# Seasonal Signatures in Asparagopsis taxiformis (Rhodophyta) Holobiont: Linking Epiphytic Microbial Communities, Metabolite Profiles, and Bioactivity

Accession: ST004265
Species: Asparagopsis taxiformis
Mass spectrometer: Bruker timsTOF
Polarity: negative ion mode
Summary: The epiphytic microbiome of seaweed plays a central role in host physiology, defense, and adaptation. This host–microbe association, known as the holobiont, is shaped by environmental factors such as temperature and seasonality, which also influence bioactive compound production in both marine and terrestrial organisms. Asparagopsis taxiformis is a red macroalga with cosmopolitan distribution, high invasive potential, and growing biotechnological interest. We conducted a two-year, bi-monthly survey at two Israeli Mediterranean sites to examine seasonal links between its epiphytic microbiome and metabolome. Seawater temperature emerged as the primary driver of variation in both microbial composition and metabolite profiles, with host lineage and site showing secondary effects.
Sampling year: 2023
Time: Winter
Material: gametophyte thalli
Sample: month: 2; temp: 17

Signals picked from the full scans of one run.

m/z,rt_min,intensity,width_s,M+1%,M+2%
192.912,12.03,2.9e3,39,-,-
237.872,12.03,2.5e3,15,-,-
178.903,12.05,4.8e3,46,-,-
238.870,12.05,2.4e3,20,-,-
496.796,12.05,2.3e3,30,-,-
234.872,12.05,1.5e3,14,-,-
159.894,12.05,1.3e3,5,-,-
602.760,12.05,1.1e3,7,-,-
272.884,12.07,5.3e3,83,-,-
244.906,12.07,2.4e3,62,-,-
162.894,12.07,2.2e3,24,-,-
176.896,12.09,5.6e3,53,-,-
138.911,12.09,5.0e3,55,-,-
284.868,12.09,4.6e3,40,-,-
132.924,12.09,1.7e3,13,-,-
160.893,12.09,1.6e3,11,-,-
668.733,12.09,1.3e3,21,-,-
350.840,12.11,4.6e3,40,-,-
562.801,12.11,1.7e3,34,-,-
216.935,12.11,1.6e3,19,-,-
718.762,12.13,3.0e3,22,-,-
468.855,12.13,1.9e3,9,-,-
428.861,12.15,2.4e3,20,-,-
456.804,12.16,4.1e3,32,-,-
166.957,12.16,1.7e3,33,-,-
559.817,12.16,1.7e3,17,-,-
562.769,12.16,1.6e3,25,-,-
368.849,12.16,1.6e3,24,-,-
474.849,12.16,1.5e3,39,-,-
646.787,12.16,1.3e3,10,-,-
140.978,12.18,4.3e3,47,-,-
270.943,12.18,2.4e3,84,-,-
246.943,12.18,2.3e3,57,-,-
384.877,12.18,2.2e3,31,-,-
640.782,12.18,2.1e3,27,-,-
580.813,12.18,1.8e3,37,-,-
665.780,12.18,1.7e3,16,-,-
403.823,12.18,1.3e3,23,-,-
840.699,12.18,1.2e3,6,-,-
347.887,12.20,5.7e3,23,-,-
376.907,12.20,3.2e3,40,-,-
434.854,12.20,2.6e3,66,-,-
362.891,12.20,1.7e3,19,-,-
685.777,12.20,1.4e3,7,-,-
930.690,12.20,1.3e3,14,-,-
322.898,12.20,1.3e3,17,-,-
381.876,12.20,1.2e3,17,-,-
373.886,12.20,1.2e3,13,-,-
367.883,12.22,4.7e3,29,33,-
416.842,12.22,3.9e3,42,-,-
522.806,12.22,2.1e3,46,-,-
579.812,12.22,1.9e3,20,-,-
273.884,12.22,1.7e3,16,-,-
184.968,12.22,1.4e3,16,-,-
824.725,12.23,3.3e3,24,-,-
632.795,12.23,2.0e3,14,-,-
428.838,12.23,2.0e3,21,-,-
482.872,12.23,2.0e3,32,-,-
395.851,12.23,1.9e3,22,-,-
540.821,12.23,1.8e3,35,-,-
534.823,12.23,1.4e3,18,-,-
546.826,12.25,4.7e3,28,-,-
375.855,12.25,2.9e3,26,-,-
416.900,12.25,2.8e3,36,-,-
408.856,12.25,1.8e3,24,-,-
628.771,12.25,1.8e3,19,-,-
390.832,12.27,4.1e3,38,-,-
162.960,12.27,3.8e3,54,-,-
456.835,12.28,3.4e3,35,-,-
417.862,12.28,1.9e3,30,-,-
375.870,12.28,1.8e3,23,-,-
402.870,12.28,1.2e3,6,-,-
476.837,12.32,1.4e3,20,-,-
184.968,12.32,1.3e3,8,-,-
564.792,12.34,1.5e3,27,-,-
141.017,12.35,4.9e3,120,-,-
350.870,12.37,3.9e3,50,-,-
310.936,12.42,2.4e3,55,-,-
330.880,12.44,1.6e3,33,-,-
273.884,12.46,1.3e3,11,-,-
436.844,12.47,2.2e3,36,-,-
310.878,12.49,3.0e3,53,-,-
224.916,12.49,2.3e3,79,-,-
304.902,12.52,1.4e3,25,-,-
264.909,12.54,2.3e3,51,-,-
370.873,12.58,2.6e3,37,-,-
172.843,12.63,1.3e3,38,-,-
204.971,12.71,1.9e3,118,-,-
154.947,12.90,1.4e3,38,-,-
172.843,12.95,1.4e3,14,-,-
134.973,13.02,1.2e3,10,-,-
201.026,13.14,1.3e3,7,-,-
718.315,13.23,1.3e3,20,-,-
500.815,13.25,1.6e3,5,-,-
142.996,13.30,1.3e3,20,-,-
156.943,13.35,1.9e3,57,-,-
201.026,13.35,1.5e3,12,-,-
217.003,13.37,3.9e3,47,-,-
420.188,13.50,1.9e3,4,-,-
500.816,13.50,1.8e3,36,-,-
370.873,13.50,1.3e3,10,-,-
288.888,13.52,2.8e3,55,-,-
306.898,13.54,1.8e3,50,-,-
434.846,13.56,2.6e3,41,-,-
456.835,13.56,1.8e3,31,-,-
344.878,13.56,1.3e3,10,-,-
364.874,13.57,1.4e3,13,-,-
291.897,13.59,1.7e3,16,-,-
311.893,13.59,1.4e3,10,-,-
264.926,13.59,1.1e3,11,-,-
222.915,13.61,4.6e3,66,-,-
506.833,13.61,2.4e3,36,-,-
246.943,13.61,1.4e3,11,-,-
246.930,13.61,1.2e3,12,-,-
394.851,13.63,3.9e3,55,-,-
310.935,13.63,1.8e3,43,-,-
612.797,13.63,1.5e3,8,-,-
328.881,13.65,4.6e3,59,-,-
140.978,13.65,3.8e3,44,-,-
144.965,13.65,3.5e3,14,-,-
546.825,13.65,1.5e3,8,-,-
416.842,13.67,2.4e3,39,-,-
376.907,13.67,2.1e3,44,-,-
350.839,13.69,2.0e3,42,-,-
341.045,13.69,1.9e3,8,-,-
221.067,13.71,5.4e3,11,-,-
299.045,13.71,3.7e3,10,-,-
321.081,13.71,1.7e3,6,-,-
472.988,13.71,1.4e3,6,-,-
301.052,13.73,4.3e3,12,-,-
339.003,13.73,2.6e3,9,-,-
407.017,13.73,2.3e3,10,-,-
447.009,13.73,1.8e3,8,-,-
512.981,13.73,1.7e3,8,-,-
343.063,13.73,1.6e3,5,-,-
220.147,13.75,6.5e3,6,-,-
315.158,13.75,4.3e3,6,-,-
184.968,13.79,1.4e3,18,-,-
204.914,13.81,3.5e3,51,-,-
244.906,13.81,2.9e3,44,-,-
255.233,13.81,1.5e3,16,-,-
262.908,13.81,1.4e3,37,-,-
352.863,13.83,2.6e3,51,-,-
161.101,13.86,1.7e3,11,-,-
456.805,13.86,1.4e3,19,-,-
182.825,13.86,1.3e3,19,-,-
390.832,13.88,1.7e3,37,-,-
244.875,13.90,5.9e3,43,-,-
277.185,13.91,6.2e3,7,-,-
292.193,13.95,4.4e3,5,-,-
284.868,13.95,3.0e3,35,-,-
392.855,13.95,1.7e3,19,-,-
166.958,13.95,1.6e3,30,-,-
291.200,13.99,4.4e3,7,-,-
206.156,13.99,3.2e3,4,-,-
196.903,13.99,1.2e3,12,-,-
311.169,14.02,2.9e3,5,-,-
305.216,14.06,3.2e3,7,-,-
286.891,14.06,2.2e3,47,-,-
325.185,14.07,2.7e3,5,-,-
339.201,14.16,4.3e3,5,-,-
429.214,14.16,2.1e3,54,-,-
196.869,14.16,1.7e3,50,-,-
274.182,14.18,2.3e3,4,-,-
443.142,14.19,2.0e3,31,-,-
116.962,14.24,1.3e3,8,-,-
216.833,14.26,1.6e3,32,-,-
199.170,14.30,3.3e3,7,-,-
221.067,14.31,1.6e3,50,-,-
170.845,14.31,1.4e3,16,-,-
419.151,14.33,2.9e3,21,-,-
449.294,14.35,1.7e3,26,-,-
383.175,14.35,1.2e3,6,-,-
467.231,14.37,2.4e3,43,-,-
469.239,14.37,1.7e3,43,-,-
306.200,14.38,6.0e3,33,-,-
172.958,14.40,2.7e3,39,-,-
312.291,14.40,2.2e3,35,-,-
343.267,14.40,1.6e3,30,-,-
687.579,14.40,1.4e3,19,-,-
453.271,14.42,2.2e3,29,-,-
468.289,14.42,2.1e3,35,-,-
174.841,14.42,1.4e3,17,-,-
299.044,14.42,1.2e3,7,-,-
533.407,14.43,6.2e3,30,41,-
701.594,14.43,3.4e3,30,-,-
510.365,14.43,2.8e3,26,-,-
617.482,14.43,2.0e3,23,-,-
225.186,14.43,1.8e3,5,-,-
529.463,14.43,1.7e3,25,-,-
216.854,14.43,1.5e3,31,-,-
256.847,14.43,1.5e3,36,-,-
534.354,14.43,1.4e3,22,-,-
519.391,14.45,3.3e3,26,39,-
174.887,14.45,2.1e3,31,-,-
686.309,14.45,1.8e3,24,-,-
680.620,14.47,1.9e3,45,-,-
465.224,14.47,1.8e3,31,-,-
467.287,14.49,6.9e3,31,-,-
445.240,14.49,4.9e3,25,33,-
390.312,14.49,4.9e3,35,-,-
100.934,14.49,3.3e3,33,-,-
154.947,14.49,2.9e3,44,-,-
375.294,14.49,2.7e3,28,-,-
841.480,14.49,2.3e3,29,-,-
213.186,14.49,1.9e3,4,-,-
642.575,14.49,1.2e3,17,-,-
718.315,14.50,4.5e3,35,38,-
409.265,14.50,2.9e3,32,-,-
702.597,14.50,2.2e3,31,-,-
156.955,14.50,1.8e3,42,-,-
716.597,14.50,1.7e3,31,-,-
327.180,14.50,1.6e3,29,-,-
444.245,14.52,3.2e3,27,-,-
511.360,14.52,3.1e3,26,-,-
842.477,14.52,2.4e3,30,-,-
864.522,14.52,2.0e3,36,-,-
682.334,14.52,1.4e3,21,-,-
240.079,14.52,1.4e3,26,-,-
677.550,14.54,3.7e3,26,53,58
533.352,14.54,2.8e3,31,-,-
805.504,14.54,1.9e3,44,-,-
641.573,14.55,2.7e3,28,-,-
307.196,14.55,2.5e3,29,-,-
682.334,14.55,1.4e3,21,-,-
475.386,14.55,1.4e3,22,-,-
587.340,14.55,1.4e3,14,-,-
116.963,14.55,1.2e3,10,-,-
840.477,14.57,4.8e3,29,-,-
284.260,14.57,3.9e3,30,-,-
804.501,14.59,3.4e3,47,-,-
429.247,14.59,2.8e3,45,-,-
676.270,14.59,2.4e3,30,-,-
865.525,14.59,1.2e3,13,-,-
239.202,14.62,2.9e3,7,-,-
135.895,14.62,1.4e3,9,-,-
700.325,14.66,4.0e3,35,37,-
276.875,14.66,1.5e3,18,-,-
136.892,14.71,3.7e3,52,-,-
248.896,14.80,1.2e3,7,-,-
